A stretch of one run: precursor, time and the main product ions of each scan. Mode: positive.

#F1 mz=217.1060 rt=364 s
Ion m/z:
96.088,217.105
norm. int.:
18,100

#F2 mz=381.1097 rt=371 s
Ion m/z:
107.079,109.097,149.065,243.173,246.032,250.048,253.109,314.162,315.039,363.296,364.314,379.229,379.298,381.114
norm. int.:
7,17,13,2,11,3,8,3,3,8,11,10,11,100

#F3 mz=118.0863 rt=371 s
Ion m/z:
102.055,118.085
norm. int.:
17,100

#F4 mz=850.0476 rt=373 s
Ion m/z:
133.088,182.972,248.923,299.925,318.928,339.944,365.128,387.212,421.256,451.968,487.243,523.957,543.960,655.976,675.974,808.002,808.970,809.019,830.484,847.439,847.524,850.055
norm. int.:
5,5,4,6,8,6,5,5,6,9,4,4,8,4,7,100,5,15,4,5,6,28

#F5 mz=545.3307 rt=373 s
Ion m/z:
99.041,99.082,127.114,157.082,165.090,165.127,213.107,221.143,227.129,247.128,250.179,269.159,276.158,290.143,321.198,363.176,401.211,403.233,512.261,526.342,542.316,543.337
norm. int.:
26,26,27,26,34,22,24,30,30,26,24,23,25,30,22,41,22,25,27,22,28,100

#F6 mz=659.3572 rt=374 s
Ion m/z:
141.087,167.103,189.128,196.106,215.148,243.181,275.215,279.202,317.214,329.211,361.244,365.137,365.264,366.137,381.286,450.357,481.281,623.375,641.439,643.494,657.361,657.426
norm. int.:
5,6,9,6,6,6,6,6,17,6,5,100,9,15,5,5,5,6,6,5,9,16

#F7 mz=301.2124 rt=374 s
Ion m/z:
129.058,153.055,177.130,181.091,191.102,200.163,219.169,240.249,242.284,243.179,283.168,299.224
norm. int.:
100,92,88,74,73,79,48,66,85,63,48,67

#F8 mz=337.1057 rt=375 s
Ion m/z:
149.097,159.110,161.092,181.157,209.149,213.112,222.076,277.199,277.217,279.222,310.190,312.214,321.246,335.131,335.212,335.314,337.108
norm. int.:
6,8,8,1,4,6,6,4,4,3,5,7,4,17,14,3,100

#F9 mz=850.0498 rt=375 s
Ion m/z:
189.115,227.941,228.914,245.946,275.165,297.929,305.196,411.950,451.952,523.951,563.969,583.384,583.968,627.984,675.979,676.983,695.995,808.000,809.016,846.537,847.534,850.045
norm. int.:
6,6,11,5,6,9,6,9,11,5,6,5,9,6,10,5,5,100,17,5,6,43

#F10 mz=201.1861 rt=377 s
Ion m/z:
103.075,109.100,141.935,183.100,201.187
norm. int.:
12,22,11,8,100

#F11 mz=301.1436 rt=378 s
Ion m/z:
95.084,139.108,140.141,217.163,239.224,241.137,263.231,281.244,283.243,299.163,299.187,301.143
norm. int.:
11,12,6,7,9,11,8,7,7,8,17,100

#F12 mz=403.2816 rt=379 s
Ion m/z:
95.084,104.070,108.088,110.064,133.084,169.013,187.028,201.181,205.037,215.012,221.129,245.152,271.082,286.185,299.186,303.191,385.224,385.268,386.258,394.190,401.215,403.280
norm. int.:
7,4,2,3,5,9,5,4,4,3,4,3,12,2,4,4,2,4,3,3,5,100

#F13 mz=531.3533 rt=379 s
Ion m/z:
111.087,143.108,171.105,189.111,201.147,227.124,244.210,245.139,313.222,333.193,343.243,353.265,369.234,370.248,371.244,372.237,387.243,441.267,513.340,514.343,529.307,529.353
norm. int.:
22,33,35,37,51,21,23,50,21,24,72,21,90,24,73,59,68,22,94,36,50,100

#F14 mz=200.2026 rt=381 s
Ion m/z:
102.091,181.192,200.202
norm. int.:
17,15,100

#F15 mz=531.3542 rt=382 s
Ion m/z:
110.104,167.111,188.102,193.150,194.164,201.155,215.126,233.082,271.133,275.209,343.186,349.191,370.220,371.239,387.239,443.241,479.405,511.338,513.336,529.341,529.808,531.361
norm. int.:
22,27,22,25,28,36,21,30,21,22,22,23,31,25,58,22,22,41,42,100,21,79

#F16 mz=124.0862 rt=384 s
Ion m/z:
91.510,124.086
norm. int.:
21,100

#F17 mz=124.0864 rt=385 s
Ion m/z:
124.088
norm. int.:
100

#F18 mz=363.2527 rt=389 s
Ion m/z:
99.114,147.123,157.124,193.120,203.124,217.020,221.132,227.123,233.192,249.228,253.154,265.172,283.258,343.252,345.214,363.249
norm. int.:
7,8,9,6,7,2,6,4,5,6,5,6,9,7,8,100

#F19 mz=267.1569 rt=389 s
Ion m/z:
265.129,265.190,267.155
norm. int.:
17,19,100

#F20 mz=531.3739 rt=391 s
Ion m/z:
89.064,96.090,121.108,180.108,183.127,187.100,189.108,243.125,245.146,281.165,317.171,345.232,356.160,385.221,388.279,413.268,434.301,451.302,468.352,512.784,529.331,531.379
norm. int.:
16,13,13,12,15,15,15,15,14,12,14,19,13,12,13,13,16,16,15,17,38,100

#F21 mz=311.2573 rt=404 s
Ion m/z:
111.115,125.093,139.151,167.111,171.026,179.099,181.080,197.155,205.169,238.157,265.174,271.225,273.252,275.203,293.218,294.170,294.219,309.215,311.254
norm. int.:
7,7,5,9,9,5,12,15,4,5,11,7,8,7,8,2,7,12,100

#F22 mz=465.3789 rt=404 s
Ion m/z:
91.056,95.086,111.118,153.095,183.120,203.105,218.157,226.144,228.088,231.123,247.130,267.160,273.184,283.171,284.208,311.179,315.299,319.263,449.306,463.235,463.302,465.384
norm. int.:
23,29,29,30,25,23,26,26,26,25,21,21,27,100,23,44,23,21,22,22,29,65

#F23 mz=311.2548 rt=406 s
Ion m/z:
105.067,111.079,122.088,125.087,135.111,147.112,155.143,163.146,191.180,193.145,221.181,230.138,293.247,294.246,309.130,309.204,311.254
norm. int.:
9,10,18,17,12,18,12,11,9,13,13,10,17,9,15,15,100

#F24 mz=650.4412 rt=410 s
Ion m/z:
95.086,109.100,183.106,184.074,185.078,202.130,227.131,242.172,307.159,316.161,317.136,397.289,401.309,443.292,451.288,469.288,475.302,509.270,647.402,647.438,648.446,650.446
norm. int.:
7,8,5,100,14,7,13,7,8,5,6,5,5,7,6,6,7,5,13,18,14,63

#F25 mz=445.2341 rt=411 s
Ion m/z:
99.044,111.081,149.131,177.032,183.142,191.182,202.969,226.218,231.040,231.213,242.210,249.159,255.219,287.112,313.218,315.096,320.233,389.171,425.340,443.334,443.410,445.236
norm. int.:
4,3,3,3,4,3,6,3,4,4,3,3,4,5,4,5,4,9,4,76,3,100

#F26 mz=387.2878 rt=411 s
Ion m/z:
123.118,139.115,199.087,239.159,258.220,269.133,275.216,283.257,369.262,370.260,385.183,385.313,387.288
norm. int.:
6,8,6,5,7,6,8,5,4,5,3,2,100

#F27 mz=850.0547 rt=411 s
Ion m/z:
133.098,143.083,163.109,171.107,175.986,201.052,209.111,211.137,256.973,299.924,319.939,349.989,451.966,543.958,655.981,675.979,735.454,807.999,809.008,831.531,847.506,850.047
norm. int.:
13,13,10,11,24,10,11,10,10,18,10,11,15,10,10,14,12,100,29,14,16,87

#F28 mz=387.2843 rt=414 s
Ion m/z:
86.060,148.087,153.128,157.090,159.061,189.090,280.039,280.196,291.194,319.181,324.199,325.193,351.361,367.311,371.173,385.186,385.276,385.327,387.288
norm. int.:
8,6,9,13,7,6,4,5,3,4,8,4,7,8,7,5,11,6,100

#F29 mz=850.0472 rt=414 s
Ion m/z:
177.162,181.124,227.915,236.949,237.126,245.937,293.209,299.923,319.937,431.943,523.940,583.956,656.977,675.970,691.453,695.982,807.997,809.008,815.560,847.494,848.506,850.047
norm. int.:
6,10,6,5,5,7,7,8,6,6,11,6,6,13,6,9,100,9,6,6,15,51

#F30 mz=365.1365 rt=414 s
Ion m/z:
95.085,159.109,164.980,193.119,222.100,307.210,322.249,331.261,345.284,347.185,347.249,363.258,365.139
norm. int.:
18,13,22,23,20,8,16,16,11,22,12,32,100

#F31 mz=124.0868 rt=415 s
Ion m/z:
123.085,123.963,124.039,124.086,124.147
norm. int.:
11,22,8,100,10

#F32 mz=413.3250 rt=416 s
Ion m/z:
119.085,134.085,137.051,163.150,175.107,195.090,219.213,234.047,257.152,263.216,275.161,279.235,285.255,299.257,301.216,321.265,339.120,366.084,393.350,395.286,411.238,413.319
norm. int.:
18,5,6,23,12,11,13,9,9,15,7,10,3,17,12,13,5,10,11,13,12,100

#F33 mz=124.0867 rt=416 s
Ion m/z:
107.060,124.087
norm. int.:
10,100

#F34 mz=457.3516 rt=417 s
Ion m/z:
107.088,133.103,167.109,186.109,189.109,191.178,192.038,201.125,205.088,207.167,237.149,240.020,259.162,263.225,271.239,341.278,402.368,403.077,437.306,437.350,439.326,457.355
norm. int.:
11,13,11,8,9,11,12,10,9,17,8,10,11,8,7,7,7,10,8,9,9,100

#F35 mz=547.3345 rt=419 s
Ion m/z:
189.119,221.110,221.141,243.024,263.046,264.047,303.193,311.235,319.108,375.170,376.172,377.185,431.232,432.237,433.269,487.294,488.298,489.308,509.279,544.380,545.341,545.395
norm. int.:
4,4,3,4,59,13,4,5,35,100,23,7,41,5,5,77,38,6,16,6,20,11

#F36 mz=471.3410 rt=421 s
Ion m/z:
133.098,143.102,159.122,193.115,219.139,225.132,250.127,265.200,265.250,277.253,285.232,311.231,316.228,325.157,331.235,378.260,400.236,411.331,453.334,454.348,469.328,471.344
norm. int.:
12,7,8,10,12,11,7,11,7,10,9,9,8,10,9,7,8,8,8,9,33,100

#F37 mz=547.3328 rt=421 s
Ion m/z:
91.053,113.100,149.091,174.121,189.165,203.174,263.045,319.110,320.103,336.203,373.284,375.170,376.179,431.237,432.240,436.325,485.348,487.297,488.298,489.308,509.279,545.348
norm. int.:
5,5,6,5,16,6,22,15,14,6,6,58,17,32,13,5,6,100,26,7,21,27

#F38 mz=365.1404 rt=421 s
Ion m/z:
95.085,98.973,105.032,180.067,204.184,237.184,277.281,285.095,300.140,303.149,305.207,320.153,327.165,337.171,348.196,360.230,363.156,365.136
norm. int.:
17,9,9,14,9,21,2,11,7,6,11,7,10,6,9,8,10,100

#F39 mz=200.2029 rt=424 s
Ion m/z:
100.490,159.094,200.201
norm. int.:
5,12,100

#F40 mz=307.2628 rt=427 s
Ion m/z:
111.116,121.102,135.120,159.114,175.130,178.169,178.232,181.083,191.143,211.163,219.177,243.218,262.198,274.166,305.129,307.266
norm. int.:
13,18,15,10,8,13,5,8,9,15,8,10,10,17,9,100

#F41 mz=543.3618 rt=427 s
Ion m/z:
137.134,176.132,191.185,193.153,201.166,209.112,227.120,245.141,273.144,289.132,325.158,327.274,344.245,370.289,431.235,448.321,466.338,467.356,525.381,527.379,540.529,543.368
norm. int.:
31,34,34,36,33,30,40,34,32,29,30,33,35,35,29,29,44,33,31,40,30,100

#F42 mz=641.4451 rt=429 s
Ion m/z:
123.122,149.060,177.113,187.156,199.087,215.135,223.137,243.168,295.243,315.271,371.206,448.296,451.325,453.333,455.365,469.339,500.344,623.421,625.412,639.368,639.432,641.446
norm. int.:
17,20,20,21,17,17,22,17,18,22,20,18,27,41,21,19,19,33,17,24,48,100

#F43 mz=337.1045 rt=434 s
Ion m/z:
95.086,115.073,157.131,164.151,181.195,190.132,263.220,298.700,319.271,335.220,335.250,337.103
norm. int.:
9,6,10,2,8,5,2,2,6,5,3,100

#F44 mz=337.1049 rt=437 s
Ion m/z:
81.070,123.115,143.088,205.158,221.126,237.175,242.204,243.206,254.065,321.278,335.215,335.277,335.359,337.108
norm. int.:
5,3,4,3,5,3,4,4,5,3,7,4,2,100

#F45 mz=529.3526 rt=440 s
Ion m/z:
125.096,165.096,177.094,179.115,193.129,197.171,198.148,201.144,233.121,235.134,313.215,319.222,337.310,355.291,373.309,377.230,385.313,434.377,511.348,527.330,527.368,529.347
norm. int.:
9,10,10,8,9,9,9,8,14,10,9,33,9,10,10,12,11,9,10,18,16,100

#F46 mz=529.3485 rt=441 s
Ion m/z:
107.086,135.129,175.118,177.138,179.116,187.114,189.163,233.115,253.104,301.179,313.235,319.222,320.243,353.308,409.302,432.292,467.350,481.361,495.360,510.390,527.381,529.352
norm. int.:
16,17,14,15,17,14,16,33,15,19,19,32,25,15,19,16,28,16,14,14,19,100

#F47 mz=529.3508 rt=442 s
Ion m/z:
91.054,111.081,122.063,152.110,163.154,168.117,173.134,193.157,200.152,218.199,235.127,273.185,273.215,319.222,320.228,413.345,439.356,469.368,470.391,490.400,527.356,529.346
norm. int.:
11,12,10,12,14,11,22,10,15,12,17,10,11,24,12,11,20,11,13,12,30,100

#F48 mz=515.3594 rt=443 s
Ion m/z:
141.086,157.087,159.097,166.098,167.072,171.116,189.163,217.161,251.118,259.120,260.141,263.159,311.296,313.272,329.096,397.264,407.381,457.380,476.318,513.364,513.411,515.367
norm. int.:
11,13,12,14,11,11,11,20,12,21,12,11,12,21,11,11,12,11,12,47,11,100

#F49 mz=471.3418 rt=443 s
Ion m/z:
143.068,151.077,161.122,162.101,181.069,219.178,242.075,257.223,275.271,283.263,310.323,343.293,367.279,407.316,409.289,437.361,453.318,468.445,469.309,469.333,469.441,471.337
norm. int.:
11,11,8,13,12,9,8,9,9,9,9,9,8,9,11,11,9,13,22,18,15,100

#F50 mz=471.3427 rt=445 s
Ion m/z:
109.061,111.080,161.085,182.123,187.139,212.951,269.142,313.299,368.347,369.362,370.345,389.212,420.320,426.255,435.348,453.332,453.360,455.370,468.441,469.377,469.443,471.336
norm. int.:
6,6,9,7,7,7,7,7,9,9,6,6,6,8,6,8,6,8,16,17,35,100

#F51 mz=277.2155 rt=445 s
Ion m/z:
224.201,233.135,250.051,277.212
norm. int.:
8,24,18,100

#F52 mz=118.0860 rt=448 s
Ion m/z:
98.954,118.088
norm. int.:
18,100

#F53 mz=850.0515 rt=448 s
Ion m/z:
175.990,184.074,221.958,236.960,245.941,317.925,319.944,320.922,347.183,404.335,415.295,471.970,524.982,563.961,583.975,655.966,675.983,807.998,809.002,833.585,847.543,850.042
norm. int.:
8,7,5,6,7,6,8,7,5,5,6,7,6,7,6,6,18,100,22,6,11,27

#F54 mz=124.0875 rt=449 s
Ion m/z:
123.096,123.964,124.088
norm. int.:
6,20,100

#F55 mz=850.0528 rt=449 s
Ion m/z:
163.118,223.103,223.204,235.121,245.946,259.205,275.173,289.941,440.273,481.996,531.331,543.962,634.391,655.977,675.976,808.007,809.019,810.004,846.570,847.531,848.499,850.062
norm. int.:
6,5,5,7,6,5,6,6,5,5,6,7,5,7,8,100,14,8,7,16,10,24

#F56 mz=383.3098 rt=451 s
Ion m/z:
109.066,125.058,127.072,147.119,163.146,239.243,281.195,325.274,352.305,381.264
norm. int.:
97,56,43,53,41,100,42,31,21,31

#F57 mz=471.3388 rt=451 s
Ion m/z:
85.066,111.079,119.083,137.131,151.107,163.083,173.083,203.097,220.218,231.151,311.298,314.285,331.256,341.295,387.310,427.369,442.337,451.362,453.336,453.370,469.371,471.344
norm. int.:
17,14,24,18,21,14,18,18,16,15,14,14,19,18,14,16,18,16,15,16,17,100

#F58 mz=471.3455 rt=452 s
Ion m/z:
127.113,133.098,163.110,181.118,189.127,191.176,209.151,217.110,233.145,240.246,253.141,273.177,345.282,411.322,425.332,450.382,451.333,453.377,455.340,468.362,468.439,469.330
norm. int.:
52,43,44,40,44,41,38,54,42,46,43,48,37,33,33,35,51,46,45,47,58,100

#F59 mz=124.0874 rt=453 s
Ion m/z:
123.076,123.964,124.086
norm. int.:
1,18,100

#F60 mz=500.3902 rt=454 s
Ion m/z:
107.091,111.119,170.117,175.154,177.166,189.127,189.159,191.106,191.181,192.155,225.108,226.117,228.246,244.153,248.154,313.277,327.298,481.349,482.376,483.390,484.369,497.359
norm. int.:
34,37,55,34,32,38,100,35,38,32,40,47,33,69,32,66,36,57,90,80,40,44

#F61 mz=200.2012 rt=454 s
Ion m/z:
168.438,200.198
norm. int.:
5,100

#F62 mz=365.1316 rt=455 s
Ion m/z:
96.084,125.099,135.081,163.080,203.080,317.209,349.295,361.692,363.203,363.248
norm. int.:
19,52,100,59,53,40,55,12,56,70

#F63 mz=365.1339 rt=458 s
Ion m/z:
97.101,154.092,165.087,165.129,181.083,222.153,225.159,258.137,287.267,329.210,345.163,348.293,363.173,363.253,365.133
norm. int.:
12,3,4,10,7,3,11,6,8,6,5,7,10,7,100

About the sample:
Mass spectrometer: maXis
This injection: run type: blank
Data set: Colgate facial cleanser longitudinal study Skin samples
